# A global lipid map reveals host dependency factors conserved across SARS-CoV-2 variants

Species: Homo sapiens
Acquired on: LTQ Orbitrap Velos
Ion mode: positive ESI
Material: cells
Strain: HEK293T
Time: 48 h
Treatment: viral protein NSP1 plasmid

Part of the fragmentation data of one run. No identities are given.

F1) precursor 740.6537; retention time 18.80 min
| 184.0747 | 100 |
| 185.0735 | 25 |
| 186.0522 | 10 |
| 599.5832 | 41 |
| 600.2169 | 2 |
| 722.7933 | 16 |

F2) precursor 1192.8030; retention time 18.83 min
| 259.1917 | 35 |
| 1006.6691 | 46 |
| 1007.5840 | 83 |
| 1045.7916 | 88 |
| 1062.2419 | 33 |
| 1063.4573 | 100 |
| 1101.8179 | 64 |
| 1119.3582 | 79 |
| 1120.0217 | 32 |
| 1158.0018 | 34 |

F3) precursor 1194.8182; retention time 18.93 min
| 563.2982 | 22 |
| 619.3525 | 28 |
| 675.4522 | 45 |
| 729.2108 | 74 |
| 731.5056 | 70 |
| 784.6265 | 60 |
| 785.4277 | 54 |
| 841.0518 | 100 |
| 897.2287 | 36 |
| 899.6124 | 15 |

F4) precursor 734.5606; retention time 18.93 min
| 184.1081 | 100 |
| 185.0976 | 26 |
| 186.1072 | 14 |
| 482.5429 | 2 |

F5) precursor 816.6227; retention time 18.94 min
| 184.1533 | 2 |
| 553.4705 | 2 |
| 629.6868 | 4 |
| 631.6075 | 21 |
| 675.5388 | 15 |
| 756.4549 | 5 |
| 758.5143 | 100 |
| 759.5898 | 2 |

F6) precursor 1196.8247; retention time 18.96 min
| 219.1749 | 66 |
| 563.2284 | 71 |
| 564.2322 | 100 |
| 565.2354 | 45 |
| 620.2949 | 66 |
| 621.2964 | 34 |
| 676.3570 | 64 |
| 677.3591 | 50 |
| 732.4210 | 73 |
| 733.4239 | 52 |

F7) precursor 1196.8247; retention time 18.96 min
| 676.4194 | 46 |
| 729.3834 | 59 |
| 730.3270 | 78 |
| 731.3826 | 73 |
| 732.4449 | 69 |
| 785.1611 | 98 |
| 786.2748 | 100 |
| 841.4030 | 81 |
| 842.3770 | 88 |
| 897.6859 | 50 |

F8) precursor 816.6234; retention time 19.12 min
| 629.7365 | 2 |
| 631.7443 | 40 |
| 675.6055 | 14 |
| 734.6095 | 8 |
| 756.9409 | 3 |
| 758.0511 | 11 |
| 758.6782 | 100 |
| 759.5340 | 2 |

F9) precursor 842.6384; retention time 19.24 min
| 184.1698 | 3 |
| 655.8093 | 4 |
| 656.8093 | 6 |
| 657.7548 | 23 |
| 659.5710 | 3 |
| 701.6502 | 12 |
| 782.6301 | 5 |
| 783.6002 | 10 |
| 784.6626 | 100 |
| 824.2025 | 3 |

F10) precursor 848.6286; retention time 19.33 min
| 564.4509 | 9 |
| 565.2801 | 3 |
| 566.2538 | 10 |
| 605.7335 | 19 |
| 747.5323 | 3 |
| 780.6177 | 20 |
| 788.6716 | 4 |
| 789.8068 | 14 |
| 790.7129 | 100 |
| 806.4149 | 4 |

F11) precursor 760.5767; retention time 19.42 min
| 184.0734 | 100 |
| 185.0770 | 23 |
| 186.0778 | 9 |

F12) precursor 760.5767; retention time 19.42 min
| 184.0667 | 100 |
| 185.0427 | 23 |
| 186.0299 | 8 |
| 478.2670 | 2 |
| 506.3021 | 2 |
| 701.5512 | 5 |
| 717.5844 | 2 |

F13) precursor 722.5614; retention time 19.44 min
| 184.0533 | 2 |
| 184.0738 | 100 |
| 185.0774 | 27 |
| 186.0781 | 11 |
| 722.5581 | 6 |

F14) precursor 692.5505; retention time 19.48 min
| 184.0737 | 100 |
| 185.0773 | 22 |
| 186.0781 | 11 |
| 692.5585 | 11 |

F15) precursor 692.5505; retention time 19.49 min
| 184.0641 | 100 |
| 185.0726 | 28 |
| 186.0567 | 12 |
| 451.4052 | 3 |
| 452.3768 | 4 |
| 551.5618 | 2 |

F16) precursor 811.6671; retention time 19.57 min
| 184.0702 | 20 |
| 185.1150 | 6 |
| 207.9630 | 6 |
| 506.5242 | 5 |
| 528.7202 | 5 |
| 627.6536 | 6 |
| 714.6577 | 17 |
| 725.3480 | 6 |
| 753.6481 | 100 |
| 794.5199 | 11 |

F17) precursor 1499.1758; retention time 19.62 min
| 746.6176 | 100 |
| 747.5304 | 4 |
| 752.7563 | 10 |
| 753.6868 | 98 |
| 760.6854 | 15 |
| 767.0508 | 2 |
| 767.7400 | 13 |
| 929.8048 | 6 |
| 936.7415 | 4 |
| 1440.0875 | 7 |

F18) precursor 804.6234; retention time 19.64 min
| 184.1325 | 6 |
| 605.7129 | 67 |
| 619.6983 | 34 |
| 631.6088 | 47 |
| 663.5720 | 43 |
| 745.6140 | 15 |
| 746.5942 | 100 |
| 761.4429 | 8 |
| 768.7634 | 5 |
| 787.6910 | 5 |

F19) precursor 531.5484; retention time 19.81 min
| 105.0008 | 7 |
| 169.0290 | 2 |
| 242.2483 | 2 |
| 259.3132 | 15 |
| 271.3130 | 100 |
| 289.3236 | 22 |
| 316.1097 | 2 |
| 467.2470 | 3 |
| 487.4157 | 2 |
| 488.2297 | 2 |

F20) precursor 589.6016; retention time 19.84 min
| 247.2368 | 28 |
| 251.2857 | 19 |
| 299.2564 | 6 |
| 437.4487 | 8 |
| 513.6609 | 45 |
| 515.6809 | 10 |
| 525.6121 | 8 |
| 529.4501 | 11 |
| 531.1622 | 40 |
| 531.7624 | 100 |

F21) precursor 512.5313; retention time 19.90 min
| 242.2473 | 4 |
| 258.3066 | 10 |
| 270.3066 | 100 |
| 271.3124 | 5 |
| 288.3170 | 27 |
| 289.3243 | 10 |
| 494.5209 | 3 |
| 512.5312 | 21 |

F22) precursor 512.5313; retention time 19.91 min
| 242.2282 | 11 |
| 270.3338 | 85 |
| 271.3326 | 100 |
| 288.3469 | 25 |
| 289.3426 | 64 |
| 482.5607 | 10 |
| 493.6572 | 9 |

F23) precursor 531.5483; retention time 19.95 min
| 91.0220 | 5 |
| 105.0007 | 11 |
| 126.0044 | 5 |
| 205.9050 | 5 |
| 245.8474 | 5 |
| 259.3141 | 15 |
| 271.3127 | 100 |
| 289.3236 | 22 |
| 411.8594 | 5 |
| 451.3968 | 5 |

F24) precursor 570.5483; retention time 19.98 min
| 121.0610 | 5 |
| 135.0822 | 12 |
| 149.1265 | 7 |
| 172.1631 | 5 |
| 207.2271 | 5 |
| 225.1889 | 46 |
| 254.2956 | 22 |
| 272.3341 | 100 |
| 328.3354 | 12 |
| 496.7072 | 11 |

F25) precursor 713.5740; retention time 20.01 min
| 139.0271 | 2 |
| 272.2968 | 2 |
| 273.3032 | 3 |
| 327.6779 | 2 |
| 327.7173 | 2 |
| 329.9347 | 2 |
| 570.5418 | 10 |
| 571.5531 | 15 |
| 572.5552 | 100 |
| 701.0966 | 2 |

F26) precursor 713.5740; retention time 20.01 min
| 570.5851 | 11 |
| 571.6161 | 14 |
| 572.5807 | 100 |

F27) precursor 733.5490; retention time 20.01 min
| 120.9664 | 54 |
| 145.9982 | 5 |
| 164.0088 | 100 |
| 184.0738 | 16 |
| 419.2176 | 4 |
| 448.2827 | 8 |
| 570.5489 | 82 |
| 592.5308 | 79 |
| 690.5078 | 19 |
| 733.5523 | 4 |

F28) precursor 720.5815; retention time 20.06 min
| 184.0736 | 100 |
| 185.0772 | 24 |
| 186.0780 | 12 |

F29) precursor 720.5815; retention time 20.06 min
| 184.0486 | 100 |
| 185.0383 | 29 |
| 186.0229 | 11 |

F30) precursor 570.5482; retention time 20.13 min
| 123.0648 | 5 |
| 135.0369 | 5 |
| 149.0724 | 9 |
| 207.1453 | 5 |
| 225.2014 | 39 |
| 254.2002 | 21 |
| 272.3273 | 100 |
| 328.4094 | 12 |
| 514.6680 | 4 |
| 553.5110 | 5 |
